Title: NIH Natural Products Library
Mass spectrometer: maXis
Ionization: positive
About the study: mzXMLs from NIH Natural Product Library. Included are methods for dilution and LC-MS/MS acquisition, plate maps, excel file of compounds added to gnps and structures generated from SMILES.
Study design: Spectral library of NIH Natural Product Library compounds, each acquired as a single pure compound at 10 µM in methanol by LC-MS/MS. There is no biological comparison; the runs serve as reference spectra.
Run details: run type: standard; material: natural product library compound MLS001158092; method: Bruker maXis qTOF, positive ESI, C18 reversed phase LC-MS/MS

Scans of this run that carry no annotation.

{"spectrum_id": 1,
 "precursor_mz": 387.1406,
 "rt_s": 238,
 "mzs": [178.121, 187.957, 205.129, 206.134, 206.215, 207.147, 227.099, 233.040, 238.000, 239.914, 294.865, 306.066, 308.092, 348.064, 349.074],
 "intensities": [512, 165, 999, 225, 73, 219, 61, 30, 219, 384, 268, 177, 189, 213, 195]}

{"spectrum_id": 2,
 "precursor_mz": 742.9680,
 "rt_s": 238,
 "mzs": [123.025, 143.011, 160.076, 191.117, 191.142, 216.117, 217.086, 233.067, 234.086, 238.089, 269.133, 372.118, 373.124, 375.138, 410.077, 429.193, 436.223, 437.205, 487.817, 546.087, 574.779, 723.735],
 "intensities": [233, 164, 215, 999, 215, 177, 168, 168, 168, 172, 224, 456, 159, 228, 172, 245, 198, 263, 159, 190, 198, 168]}

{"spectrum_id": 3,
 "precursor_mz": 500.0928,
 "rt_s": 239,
 "mzs": [101.126, 142.068, 144.077, 168.083, 174.047, 174.128, 174.157, 175.134, 254.129, 277.868, 282.120, 301.145, 330.957, 342.925, 346.176, 349.160, 350.254, 372.110, 372.169, 373.178, 401.035, 485.244],
 "intensities": [118, 122, 104, 101, 101, 999, 122, 108, 849, 97, 489, 97, 99, 131, 111, 125, 138, 108, 256, 173, 108, 145]}

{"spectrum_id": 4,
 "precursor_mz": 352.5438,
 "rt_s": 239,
 "mzs": [104.057, 105.069, 130.065, 132.082, 133.081, 147.008, 176.899, 180.072, 194.097, 228.908, 237.095, 243.982, 250.856, 259.132, 263.113, 264.110, 264.908, 266.098, 292.089, 307.952, 324.060, 348.970],
 "intensities": [243, 189, 999, 864, 277, 115, 304, 223, 81, 250, 149, 270, 182, 250, 142, 297, 304, 513, 209, 95, 203, 236]}

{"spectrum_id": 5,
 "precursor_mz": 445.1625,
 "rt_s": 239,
 "mzs": [97.980, 112.075, 113.084, 132.080, 135.046, 135.068, 160.086, 166.084, 174.194, 183.153, 191.957, 201.048, 208.119, 211.171, 221.170, 228.162, 246.075, 324.221, 332.077, 332.238, 396.017, 428.081],
 "intensities": [162, 263, 215, 184, 188, 206, 999, 180, 193, 311, 215, 210, 184, 219, 355, 241, 223, 171, 184, 228, 193, 180]}

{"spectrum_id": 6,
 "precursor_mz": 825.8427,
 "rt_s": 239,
 "mzs": [106.136, 133.077, 212.090, 234.894, 327.065, 335.109, 394.102, 396.092, 399.212, 451.231, 456.021, 457.021, 458.017, 458.051, 459.671, 596.787, 654.168, 689.225, 763.772, 823.126, 824.141, 824.184],
 "intensities": [414, 387, 360, 459, 423, 387, 450, 441, 369, 549, 693, 999, 684, 360, 378, 459, 396, 369, 378, 630, 459, 387]}

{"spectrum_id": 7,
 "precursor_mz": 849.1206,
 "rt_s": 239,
 "mzs": [213.108, 267.034, 271.128, 283.865, 313.115, 335.141, 369.431, 373.271, 394.086, 416.064, 417.104, 435.195, 436.195, 437.200, 512.848, 539.267, 552.435, 708.169, 764.124, 808.011, 809.006, 810.850],
 "intensities": [136, 152, 159, 148, 144, 136, 171, 171, 140, 140, 136, 202, 999, 470, 144, 152, 152, 194, 159, 272, 144, 144]}

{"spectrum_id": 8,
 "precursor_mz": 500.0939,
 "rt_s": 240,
 "mzs": [117.072, 144.084, 172.111, 173.113, 174.127, 175.131, 185.108, 212.089, 234.129, 245.077, 254.127, 255.135, 280.113, 282.122, 283.123, 284.123, 344.179, 372.163, 394.189, 481.931, 491.084, 498.593],
 "intensities": [90, 94, 136, 104, 999, 134, 87, 141, 186, 87, 469, 216, 111, 302, 126, 117, 116, 159, 86, 84, 86, 107]}

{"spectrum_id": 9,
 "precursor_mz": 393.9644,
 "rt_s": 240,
 "mzs": [123.084, 149.011, 149.030, 160.152, 179.911, 190.957, 201.995, 212.919, 213.101, 214.101, 219.981, 231.102, 235.180, 238.095, 238.215, 238.270, 239.093, 255.951, 280.995, 346.865],
 "intensities": [107, 173, 193, 156, 136, 115, 160, 160, 551, 164, 164, 201, 78, 999, 29, 45, 185, 144, 177, 177]}

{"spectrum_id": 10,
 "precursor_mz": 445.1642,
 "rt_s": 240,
 "mzs": [106.017, 112.075, 119.065, 135.047, 135.082, 140.065, 154.090, 160.088, 183.147, 208.134, 211.084, 211.141, 211.979, 217.964, 222.174, 228.177, 232.897, 259.096, 273.118, 332.226, 399.215, 438.737],
 "intensities": [61, 166, 99, 67, 74, 52, 58, 999, 99, 57, 67, 63, 54, 55, 48, 58, 79, 61, 73, 112, 66, 57]}

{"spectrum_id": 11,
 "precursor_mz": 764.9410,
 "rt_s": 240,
 "mzs": [101.134, 191.053, 213.100, 213.140, 213.212, 214.104, 232.107, 238.096, 239.095, 272.326, 313.104, 392.139, 393.150, 394.100, 395.102, 396.094, 397.113, 397.293, 398.909, 399.088, 596.004, 645.199],
 "intensities": [48, 57, 999, 56, 51, 96, 54, 600, 94, 59, 55, 111, 51, 833, 156, 82, 54, 58, 51, 52, 57, 50]}

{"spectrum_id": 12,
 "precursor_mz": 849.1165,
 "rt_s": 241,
 "mzs": [117.048, 175.987, 185.087, 214.108, 277.128, 280.029, 285.077, 313.118, 321.107, 329.958, 363.347, 395.102, 398.059, 410.081, 417.079, 436.198, 437.201, 456.034, 472.217, 536.949, 757.728, 809.003],
 "intensities": [55, 57, 82, 54, 85, 62, 54, 66, 59, 80, 62, 71, 79, 71, 57, 999, 122, 76, 105, 60, 63, 97]}

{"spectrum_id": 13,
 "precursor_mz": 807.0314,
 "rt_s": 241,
 "mzs": [213.100, 238.098, 269.035, 277.129, 279.036, 296.042, 315.129, 392.143, 394.101, 395.090, 434.037, 435.807, 436.027, 436.120, 436.199, 437.204, 438.125, 438.194, 473.730, 490.163, 502.074, 523.262],
 "intensities": [140, 171, 60, 67, 60, 60, 69, 128, 207, 62, 89, 56, 58, 58, 999, 584, 77, 65, 63, 65, 62, 62]}

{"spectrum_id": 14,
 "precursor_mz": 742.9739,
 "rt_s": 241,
 "mzs": [136.050, 160.071, 191.117, 192.119, 215.047, 233.070, 241.111, 242.302, 271.125, 335.108, 336.115, 372.124, 373.125, 397.043, 409.066, 410.033, 446.118, 467.289, 505.818, 522.092, 523.244, 567.245],
 "intensities": [282, 348, 999, 154, 167, 202, 163, 211, 211, 207, 202, 163, 189, 163, 229, 172, 202, 180, 194, 238, 172, 189]}

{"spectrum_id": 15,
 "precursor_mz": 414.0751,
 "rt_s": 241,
 "mzs": [100.966, 105.070, 106.065, 112.079, 115.053, 117.057, 121.873, 122.058, 130.066, 132.081, 133.085, 134.062, 135.061, 151.086, 165.075, 165.964, 167.086, 206.955, 238.123, 255.149, 294.137, 326.143],
 "intensities": [34, 129, 103, 31, 60, 113, 33, 39, 387, 999, 122, 73, 31, 69, 29, 32, 32, 33, 29, 30, 32, 46]}

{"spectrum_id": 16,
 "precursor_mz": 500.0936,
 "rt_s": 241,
 "mzs": [117.070, 146.069, 152.041, 174.127, 175.132, 185.104, 212.087, 224.020, 254.130, 255.128, 256.102, 271.892, 275.160, 282.124, 283.127, 295.774, 310.122, 335.094, 344.170, 345.186, 372.165, 426.476],
 "intensities": [107, 98, 80, 999, 86, 98, 86, 95, 409, 163, 80, 88, 166, 163, 144, 93, 83, 83, 115, 139, 300, 92]}

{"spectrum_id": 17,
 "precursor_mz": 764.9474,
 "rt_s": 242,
 "mzs": [129.085, 173.784, 182.932, 192.122, 212.753, 213.102, 214.105, 231.108, 238.094, 239.101, 306.822, 319.149, 335.107, 344.726, 366.869, 392.137, 394.099, 395.099, 396.102, 430.861, 436.194, 453.890],
 "intensities": [143, 156, 163, 137, 143, 713, 153, 156, 882, 220, 133, 180, 273, 143, 146, 137, 999, 310, 133, 137, 133, 133]}

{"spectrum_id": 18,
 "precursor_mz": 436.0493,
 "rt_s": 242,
 "mzs": [97.996, 126.865, 128.046, 128.067, 129.959, 160.989, 161.100, 162.095, 175.162, 190.822, 229.059, 230.978, 238.953, 265.790, 277.145, 278.031, 278.100, 279.029, 280.022, 296.048, 298.058, 390.413],
 "intensities": [512, 366, 658, 451, 366, 426, 280, 561, 463, 500, 353, 548, 402, 426, 439, 999, 500, 366, 524, 475, 341, 317]}

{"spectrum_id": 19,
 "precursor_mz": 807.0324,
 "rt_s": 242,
 "mzs": [191.117, 213.102, 238.096, 278.037, 280.034, 296.040, 315.016, 335.083, 347.380, 392.140, 395.099, 398.266, 403.906, 434.033, 435.040, 436.201, 437.055, 437.206, 439.876, 489.154, 537.079, 736.070],
 "intensities": [131, 169, 362, 220, 248, 127, 134, 148, 190, 155, 200, 131, 148, 234, 203, 999, 141, 255, 193, 131, 141, 145]}

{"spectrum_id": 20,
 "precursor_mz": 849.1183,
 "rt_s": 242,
 "mzs": [143.151, 174.128, 184.032, 238.092, 277.112, 304.154, 325.380, 370.185, 397.067, 422.233, 435.193, 435.990, 436.199, 437.203, 438.211, 457.021, 463.113, 479.091, 494.840, 658.895, 764.966, 807.977],
 "intensities": [79, 111, 97, 91, 79, 87, 75, 75, 111, 89, 93, 81, 999, 358, 99, 83, 101, 107, 93, 77, 75, 87]}

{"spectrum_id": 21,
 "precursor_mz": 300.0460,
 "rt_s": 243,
 "mzs": [101.126, 117.068, 130.064, 143.076, 144.081, 145.083, 146.885, 154.059, 155.062, 157.076, 166.067, 230.095, 253.091, 254.094, 255.092, 256.100, 257.102, 258.106, 268.095, 269.105, 271.123, 272.125],
 "intensities": [83, 141, 149, 128, 647, 150, 78, 93, 89, 274, 69, 165, 77, 140, 226, 999, 234, 110, 83, 195, 611, 124]}

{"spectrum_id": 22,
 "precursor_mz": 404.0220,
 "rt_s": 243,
 "mzs": [99.068, 146.059, 155.070, 160.928, 164.044, 166.069, 190.918, 192.114, 224.077, 235.076, 251.072, 252.070, 253.068, 254.069, 278.047, 279.037, 279.064, 280.073, 294.106, 321.089, 336.124, 353.880],
 "intensities": [663, 201, 205, 188, 184, 188, 270, 192, 180, 192, 999, 336, 573, 405, 287, 389, 250, 197, 188, 188, 852, 192]}

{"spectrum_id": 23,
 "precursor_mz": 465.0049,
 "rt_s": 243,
 "mzs": [144.093, 146.056, 149.098, 159.065, 160.079, 162.054, 170.060, 175.086, 183.056, 186.093, 189.088, 191.017, 203.125, 204.064, 207.236, 217.092, 232.854, 256.091, 284.969, 305.046, 316.081, 321.114],
 "intensities": [429, 421, 479, 528, 454, 561, 446, 363, 528, 438, 454, 363, 421, 694, 479, 999, 371, 388, 487, 405, 826, 371]}

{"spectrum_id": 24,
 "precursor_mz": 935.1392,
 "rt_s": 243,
 "mzs": [213.101, 222.147, 226.014, 394.103, 415.812, 416.080, 425.088, 436.144, 436.196, 437.185, 438.212, 474.046, 522.261, 623.902, 651.792, 676.990, 706.057, 719.100, 725.165, 804.161, 808.963, 822.926],
 "intensities": [203, 259, 179, 344, 189, 155, 179, 283, 999, 264, 160, 198, 217, 170, 231, 179, 184, 155, 217, 179, 189, 184]}

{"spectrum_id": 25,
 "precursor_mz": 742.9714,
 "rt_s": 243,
 "mzs": [148.070, 151.068, 174.094, 185.092, 191.117, 192.101, 216.102, 233.076, 235.064, 267.942, 271.115, 293.131, 300.030, 320.968, 372.121, 389.175, 409.908, 517.523, 521.088, 529.051, 630.891, 728.341],
 "intensities": [208, 189, 170, 251, 999, 180, 185, 170, 189, 213, 199, 185, 232, 194, 398, 218, 208, 194, 170, 189, 208, 180]}

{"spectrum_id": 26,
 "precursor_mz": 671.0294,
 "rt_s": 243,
 "mzs": [167.068, 189.039, 214.913, 216.931, 234.921, 237.825, 256.099, 257.102, 268.278, 271.123, 272.122, 276.053, 300.147, 301.150, 301.985, 358.888, 404.086, 456.400, 471.070, 496.958, 536.078, 632.997],
 "intensities": [396, 339, 363, 396, 454, 322, 305, 264, 322, 974, 768, 479, 999, 578, 339, 380, 297, 487, 454, 339, 256, 322]}

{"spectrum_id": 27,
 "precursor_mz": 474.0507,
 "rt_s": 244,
 "mzs": [113.977, 135.077, 145.120, 159.970, 184.052, 211.063, 211.264, 212.067, 229.031, 239.056, 240.058, 251.056, 252.188, 280.037, 305.100, 306.092, 323.113, 324.116, 325.127, 390.154, 391.156, 392.157],
 "intensities": [37, 179, 37, 39, 92, 113, 38, 45, 37, 999, 332, 83, 37, 59, 71, 45, 802, 148, 82, 311, 95, 41]}

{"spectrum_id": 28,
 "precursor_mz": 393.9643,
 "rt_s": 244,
 "mzs": [121.053, 144.077, 149.029, 151.076, 153.074, 191.171, 197.945, 209.074, 210.108, 212.970, 213.101, 214.102, 217.013, 231.108, 234.266, 237.751, 238.094, 239.096, 240.104, 244.087, 341.901, 392.124],
 "intensities": [62, 69, 71, 60, 85, 69, 60, 79, 71, 72, 999, 163, 75, 65, 72, 65, 759, 215, 71, 83, 76, 60]}

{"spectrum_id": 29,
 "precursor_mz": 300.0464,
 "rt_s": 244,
 "mzs": [110.042, 138.963, 141.818, 143.070, 144.079, 157.076, 158.087, 159.065, 191.071, 197.125, 218.093, 254.101, 255.091, 256.100, 257.101, 260.129, 268.099, 269.114, 271.124, 272.126, 273.121, 281.095],
 "intensities": [206, 210, 175, 202, 798, 294, 175, 219, 193, 166, 175, 197, 315, 999, 245, 206, 136, 197, 872, 153, 162, 145]}

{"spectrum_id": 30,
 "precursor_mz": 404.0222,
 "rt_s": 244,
 "mzs": [133.056, 168.083, 170.115, 191.119, 198.077, 199.930, 209.059, 238.092, 251.069, 252.069, 253.072, 255.098, 278.078, 279.067, 297.876, 318.161, 327.677, 336.122, 336.965, 337.124, 387.034, 387.241],
 "intensities": [226, 226, 180, 203, 221, 267, 250, 215, 999, 360, 494, 186, 250, 470, 197, 180, 209, 906, 215, 267, 192, 244]}

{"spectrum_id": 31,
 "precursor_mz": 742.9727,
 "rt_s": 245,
 "mzs": [106.134, 123.024, 124.028, 135.116, 146.071, 147.823, 148.075, 149.086, 168.884, 174.100, 191.118, 192.122, 193.119, 215.938, 216.112, 233.075, 320.373, 372.049, 372.116, 373.116, 374.117, 395.098],
 "intensities": [25, 106, 27, 26, 34, 27, 38, 28, 25, 45, 999, 180, 40, 26, 58, 93, 34, 28, 475, 138, 32, 25]}

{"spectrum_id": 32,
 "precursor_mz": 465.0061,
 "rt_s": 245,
 "mzs": [109.069, 117.068, 124.846, 127.968, 134.061, 134.105, 146.061, 147.065, 158.055, 171.069, 172.073, 174.079, 174.099, 175.084, 186.058, 186.085, 191.073, 192.076, 203.117, 204.064, 217.086, 230.106],
 "intensities": [293, 293, 305, 288, 390, 299, 288, 288, 305, 830, 322, 361, 322, 508, 756, 435, 395, 288, 587, 999, 435, 463]}

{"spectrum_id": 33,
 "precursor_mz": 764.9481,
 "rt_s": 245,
 "mzs": [213.099, 214.101, 215.106, 231.106, 238.096, 239.098, 323.036, 392.137, 393.138, 394.098, 395.103, 396.092],
 "intensities": [999, 125, 24, 34, 414, 91, 21, 81, 46, 840, 201, 89]}

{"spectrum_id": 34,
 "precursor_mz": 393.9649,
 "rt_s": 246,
 "mzs": [112.094, 121.029, 141.087, 148.070, 174.097, 191.122, 195.965, 209.117, 213.098, 214.100, 216.146, 217.110, 217.245, 230.981, 231.108, 238.096, 239.054, 239.098, 240.068, 240.099, 266.098, 391.227],
 "intensities": [96, 79, 77, 75, 72, 77, 75, 70, 719, 272, 77, 84, 75, 122, 70, 999, 136, 395, 80, 75, 100, 77]}

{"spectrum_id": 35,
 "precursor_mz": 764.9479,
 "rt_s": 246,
 "mzs": [122.950, 127.974, 132.989, 182.064, 191.117, 194.005, 207.766, 213.098, 214.105, 238.094, 238.127, 239.095, 240.105, 263.042, 394.098, 395.104, 396.097, 434.019, 436.204, 502.833, 523.241, 762.365],
 "intensities": [97, 92, 70, 69, 83, 75, 66, 973, 264, 599, 74, 98, 72, 69, 999, 227, 245, 74, 110, 69, 66, 80]}

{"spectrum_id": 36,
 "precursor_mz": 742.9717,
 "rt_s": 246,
 "mzs": [114.845, 123.025, 139.003, 148.080, 191.117, 191.169, 192.121, 216.120, 221.001, 233.078, 234.284, 261.209, 318.704, 326.159, 372.118, 372.176, 373.114, 373.901, 374.114, 390.149, 410.069, 509.136],
 "intensities": [70, 82, 68, 74, 724, 65, 247, 80, 68, 130, 85, 91, 74, 68, 999, 79, 128, 82, 73, 65, 79, 70]}

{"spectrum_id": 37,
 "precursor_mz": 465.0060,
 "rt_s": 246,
 "mzs": [117.920, 134.060, 139.045, 146.060, 147.068, 158.064, 160.077, 162.057, 162.096, 166.018, 175.086, 184.076, 186.059, 186.082, 189.094, 191.070, 200.138, 204.062, 205.062, 217.087, 230.102, 300.110],
 "intensities": [209, 324, 242, 932, 291, 347, 276, 332, 317, 246, 343, 540, 488, 224, 235, 485, 209, 395, 287, 999, 302, 216]}

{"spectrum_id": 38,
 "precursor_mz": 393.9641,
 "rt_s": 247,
 "mzs": [146.074, 149.028, 150.968, 164.021, 189.847, 191.125, 193.925, 197.039, 199.955, 213.098, 213.829, 214.096, 231.105, 232.114, 233.164, 238.097, 253.961, 295.867, 314.882, 325.139, 335.116, 341.224],
 "intensities": [207, 258, 190, 253, 201, 195, 224, 212, 230, 821, 195, 247, 201, 270, 304, 999, 218, 241, 299, 235, 178, 247]}

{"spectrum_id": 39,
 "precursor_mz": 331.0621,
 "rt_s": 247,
 "mzs": [106.064, 109.080, 117.046, 118.058, 119.058, 120.063, 122.934, 132.056, 133.076, 138.087, 149.042, 150.907, 150.988, 156.892, 159.988, 160.087, 161.089, 162.083, 162.120, 201.037, 228.147, 254.107],
 "intensities": [48, 58, 43, 37, 143, 46, 45, 43, 75, 57, 53, 53, 76, 35, 56, 999, 227, 56, 51, 65, 67, 47]}

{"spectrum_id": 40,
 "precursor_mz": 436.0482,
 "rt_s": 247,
 "mzs": [105.953, 146.057, 173.066, 174.052, 175.096, 189.007, 191.125, 213.066, 217.061, 218.099, 240.083, 278.033, 278.937, 284.184, 304.154, 342.892, 350.325, 393.072, 412.075, 414.822, 416.076, 433.270],
 "intensities": [321, 426, 426, 374, 478, 269, 374, 400, 704, 452, 269, 999, 330, 469, 365, 400, 330, 356, 321, 287, 365, 417]}

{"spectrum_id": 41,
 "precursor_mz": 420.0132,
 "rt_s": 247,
 "mzs": [105.072, 120.080, 130.065, 131.066, 132.066, 139.087, 140.035, 146.064, 188.066, 195.962, 202.074, 210.123, 217.082, 218.093, 218.923, 219.999, 220.099, 228.081, 256.091, 273.086, 337.185, 337.210],
 "intensities": [519, 410, 999, 490, 380, 549, 440, 420, 390, 440, 390, 430, 519, 500, 400, 370, 519, 440, 440, 430, 430, 390]}

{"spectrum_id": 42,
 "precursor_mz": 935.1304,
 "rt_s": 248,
 "mzs": [164.080, 208.056, 208.979, 227.102, 306.839, 320.067, 403.162, 404.146, 435.214, 436.201, 437.203, 443.155, 478.934, 482.722, 506.158, 530.228, 537.891, 556.179, 613.112, 663.101, 744.908, 809.207],
 "intensities": [144, 166, 134, 163, 157, 134, 131, 176, 131, 999, 215, 121, 160, 147, 118, 118, 186, 127, 131, 137, 114, 121]}

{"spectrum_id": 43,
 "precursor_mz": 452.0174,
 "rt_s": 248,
 "mzs": [106.064, 119.060, 120.061, 121.866, 124.080, 131.048, 133.074, 134.075, 152.070, 160.087, 161.085, 171.064, 175.084, 175.871, 181.040, 184.084, 187.085, 202.122, 250.910, 255.160, 284.164, 294.882],
 "intensities": [80, 91, 94, 110, 124, 98, 91, 89, 77, 999, 82, 89, 91, 122, 101, 110, 120, 89, 87, 110, 94, 115]}

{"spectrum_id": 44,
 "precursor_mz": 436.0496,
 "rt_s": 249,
 "mzs": [118.065, 128.046, 130.068, 146.056, 174.060, 191.122, 197.120, 217.058, 217.100, 218.055, 219.067, 239.858, 254.231, 266.982, 278.044, 288.173, 288.894, 305.074, 314.049, 338.260, 413.263, 434.280],
 "intensities": [640, 348, 314, 427, 415, 494, 371, 550, 438, 483, 371, 629, 494, 325, 359, 999, 427, 415, 572, 505, 325, 483]}

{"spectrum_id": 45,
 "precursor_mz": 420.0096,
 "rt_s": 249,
 "mzs": [103.052, 117.079, 120.078, 130.066, 131.045, 131.068, 131.107, 145.096, 146.062, 158.056, 167.089, 174.094, 184.073, 193.089, 201.068, 208.907, 255.079, 258.924, 273.085, 291.936, 304.887, 336.933],
 "intensities": [190, 174, 309, 999, 129, 158, 148, 135, 129, 145, 148, 113, 148, 113, 268, 119, 135, 155, 129, 180, 158, 180]}

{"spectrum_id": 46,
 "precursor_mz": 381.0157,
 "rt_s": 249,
 "mzs": [105.040, 120.884, 133.028, 134.040, 136.948, 144.924, 146.038, 175.937, 176.164, 176.193, 178.183, 224.064, 237.104, 252.091, 278.854, 284.033, 306.198, 308.162],
 "intensities": [192, 109, 999, 113, 155, 155, 176, 142, 105, 33, 159, 385, 146, 217, 63, 255, 180, 163]}

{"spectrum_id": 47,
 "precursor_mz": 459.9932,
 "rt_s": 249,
 "mzs": [130.991, 160.992, 169.104, 186.055, 192.771, 193.041, 221.004, 239.045, 255.919, 265.103, 278.884, 281.703, 285.081, 286.076, 295.066, 311.076, 414.113, 417.238, 420.774, 442.130, 444.132, 445.294],
 "intensities": [333, 171, 580, 380, 247, 447, 304, 209, 304, 371, 380, 257, 999, 285, 314, 390, 380, 428, 171, 352, 361, 295]}

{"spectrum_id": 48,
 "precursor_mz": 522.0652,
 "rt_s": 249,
 "mzs": [100.987, 133.086, 189.094, 191.001, 204.071, 227.015, 228.884, 230.072, 240.040, 246.919, 252.115, 252.909, 258.050, 259.029, 281.055, 284.053, 317.075, 351.984, 390.999, 446.694, 454.943, 519.132],
 "intensities": [952, 539, 793, 872, 745, 920, 730, 603, 698, 618, 777, 618, 618, 618, 587, 999, 603, 730, 650, 698, 571, 635]}

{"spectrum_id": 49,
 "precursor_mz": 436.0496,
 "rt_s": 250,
 "mzs": [104.919, 130.971, 146.061, 148.077, 158.066, 162.092, 174.094, 179.967, 189.042, 199.126, 200.079, 204.111, 205.090, 217.064, 218.022, 218.065, 280.032, 288.170, 308.207, 393.119, 398.139, 419.122],
 "intensities": [679, 469, 925, 506, 530, 493, 481, 642, 469, 568, 605, 469, 518, 999, 629, 752, 469, 728, 481, 481, 691, 493]}

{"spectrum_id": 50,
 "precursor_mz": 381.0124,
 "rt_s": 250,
 "mzs": [105.036, 133.029, 134.031, 141.061, 142.075, 143.054, 146.062, 164.876, 170.060, 175.038, 186.963, 223.065, 224.068, 234.062, 241.189, 252.107, 265.102, 265.858, 302.102, 323.229, 332.890],
 "intensities": [143, 999, 161, 89, 100, 69, 62, 78, 103, 94, 27, 40, 29, 85, 51, 76, 91, 62, 47, 87, 20]}

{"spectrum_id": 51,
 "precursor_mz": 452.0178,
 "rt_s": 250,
 "mzs": [120.028, 130.065, 140.051, 149.021, 152.073, 160.088, 161.080, 162.089, 199.069, 204.068, 217.064, 245.121, 246.866, 249.041, 271.069, 319.088, 348.424, 376.233, 381.012, 391.070, 412.163, 450.231],
 "intensities": [200, 125, 171, 132, 118, 999, 121, 139, 175, 157, 178, 157, 157, 121, 111, 132, 103, 111, 153, 107, 107, 136]}

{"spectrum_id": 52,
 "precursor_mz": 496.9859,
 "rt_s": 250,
 "mzs": [144.082, 145.120, 162.053, 170.076, 174.078, 174.127, 175.126, 224.941, 234.131, 240.086, 252.119, 254.127, 255.132, 256.110, 259.122, 262.110, 276.112, 282.121, 328.795, 344.170, 344.290, 372.165],
 "intensities": [92, 75, 85, 69, 95, 999, 78, 72, 103, 80, 71, 458, 108, 142, 114, 104, 82, 224, 68, 158, 77, 181]}

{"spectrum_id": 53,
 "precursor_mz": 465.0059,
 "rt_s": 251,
 "mzs": [133.100, 146.060, 147.060, 158.059, 160.077, 161.097, 162.058, 162.093, 174.083, 175.083, 184.077, 185.080, 186.052, 189.091, 191.070, 192.074, 204.066, 217.085, 218.089, 230.103, 245.082, 348.124],
 "intensities": [165, 999, 151, 179, 235, 303, 522, 348, 233, 331, 310, 155, 285, 306, 604, 245, 703, 821, 205, 190, 160, 164]}

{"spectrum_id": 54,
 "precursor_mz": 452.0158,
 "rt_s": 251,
 "mzs": [106.066, 110.019, 130.062, 135.038, 146.062, 159.978, 160.084, 161.094, 184.086, 186.055, 215.099, 217.064, 231.039, 255.158, 322.178, 337.097, 355.101, 358.387, 380.057, 443.037],
 "intensities": [197, 115, 366, 218, 201, 189, 999, 493, 206, 181, 78, 210, 103, 127, 177, 144, 132, 115, 111, 107]}

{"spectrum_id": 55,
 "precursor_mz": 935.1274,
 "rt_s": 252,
 "mzs": [123.943, 282.030, 320.113, 324.181, 332.766, 435.193, 435.259, 436.197, 436.248, 437.196, 438.239, 441.388, 444.996, 487.579, 500.274, 501.280, 511.866, 585.107, 587.261, 686.782, 708.947, 875.513],
 "intensities": [132, 143, 190, 172, 132, 999, 158, 978, 136, 408, 200, 161, 161, 154, 132, 143, 158, 161, 183, 175, 190, 186]}

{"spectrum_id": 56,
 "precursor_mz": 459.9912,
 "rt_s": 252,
 "mzs": [98.053, 120.056, 133.032, 142.954, 162.094, 180.045, 191.067, 198.054, 201.074, 213.102, 221.057, 232.056, 241.093, 249.110, 285.082, 285.158, 295.055, 311.065, 328.211, 362.161, 443.146, 458.128],
 "intensities": [385, 330, 409, 283, 330, 417, 346, 275, 338, 448, 307, 299, 299, 275, 999, 385, 315, 401, 291, 283, 315, 307]}

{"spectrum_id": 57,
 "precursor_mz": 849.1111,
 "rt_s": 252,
 "mzs": [132.080, 133.028, 151.088, 184.035, 210.146, 255.139, 269.780, 291.046, 313.887, 321.285, 383.206, 415.215, 435.186, 436.196, 437.253, 438.133, 438.205, 465.166, 480.119, 509.127, 674.688, 808.014],
 "intensities": [114, 80, 94, 92, 110, 94, 100, 82, 90, 112, 102, 86, 392, 999, 100, 100, 96, 96, 84, 82, 84, 96]}

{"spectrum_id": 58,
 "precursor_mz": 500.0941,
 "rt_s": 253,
 "mzs": [130.000, 144.084, 162.051, 171.001, 172.110, 174.127, 175.130, 185.110, 211.083, 233.122, 234.130, 238.904, 254.127, 255.132, 256.108, 282.123, 309.141, 344.174, 345.173, 372.165, 407.048, 417.998],
 "intensities": [46, 90, 48, 47, 105, 999, 163, 112, 77, 47, 90, 49, 556, 74, 145, 250, 57, 132, 75, 119, 49, 49]}

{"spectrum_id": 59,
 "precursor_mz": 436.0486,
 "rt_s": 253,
 "mzs": [101.980, 121.880, 131.011, 139.005, 146.059, 148.075, 156.083, 160.069, 170.060, 186.892, 189.111, 191.114, 216.890, 217.059, 217.097, 218.065, 235.106, 272.083, 277.132, 288.171, 405.495, 407.433],
 "intensities": [315, 280, 424, 280, 684, 301, 424, 308, 294, 287, 308, 540, 274, 869, 575, 404, 301, 287, 445, 999, 349, 280]}

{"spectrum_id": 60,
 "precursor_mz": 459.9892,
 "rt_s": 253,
 "mzs": [120.122, 132.082, 142.064, 187.091, 188.069, 191.023, 191.072, 198.054, 232.858, 254.133, 258.908, 267.122, 273.072, 285.083, 286.079, 295.070, 295.135, 311.069, 312.056, 325.857, 326.159, 442.150],
 "intensities": [288, 359, 367, 395, 331, 316, 388, 338, 323, 323, 446, 309, 295, 999, 331, 417, 431, 589, 323, 374, 359, 352]}

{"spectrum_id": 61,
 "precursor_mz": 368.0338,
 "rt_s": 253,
 "mzs": [108.082, 126.914, 132.050, 133.051, 135.061, 146.020, 146.060, 156.083, 159.066, 160.077, 164.082, 174.089, 175.096, 189.104, 191.072, 192.128, 217.101, 256.904, 273.151, 291.905, 336.125, 337.137],
 "intensities": [228, 207, 254, 269, 269, 839, 792, 248, 197, 554, 280, 399, 352, 212, 290, 248, 999, 207, 212, 233, 373, 300]}

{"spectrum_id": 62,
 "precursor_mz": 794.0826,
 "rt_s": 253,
 "mzs": [106.065, 114.094, 118.121, 120.080, 130.069, 132.081, 133.058, 133.087, 134.060, 151.087, 210.124, 255.148, 256.155, 265.134, 266.137, 294.128, 414.215, 415.216, 482.032, 509.125, 733.044, 751.949],
 "intensities": [116, 77, 67, 74, 82, 999, 67, 112, 118, 326, 70, 463, 95, 288, 70, 67, 226, 70, 87, 92, 65, 75]}

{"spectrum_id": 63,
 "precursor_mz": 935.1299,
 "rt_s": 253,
 "mzs": [133.024, 142.120, 160.043, 174.136, 204.064, 229.047, 273.960, 305.130, 316.838, 403.110, 431.530, 435.182, 436.199, 437.202, 438.197, 467.157, 500.268, 501.241, 509.132, 511.123, 522.245, 605.081],
 "intensities": [62, 62, 63, 64, 64, 68, 65, 84, 63, 85, 65, 100, 999, 398, 102, 119, 98, 62, 81, 65, 131, 67]}
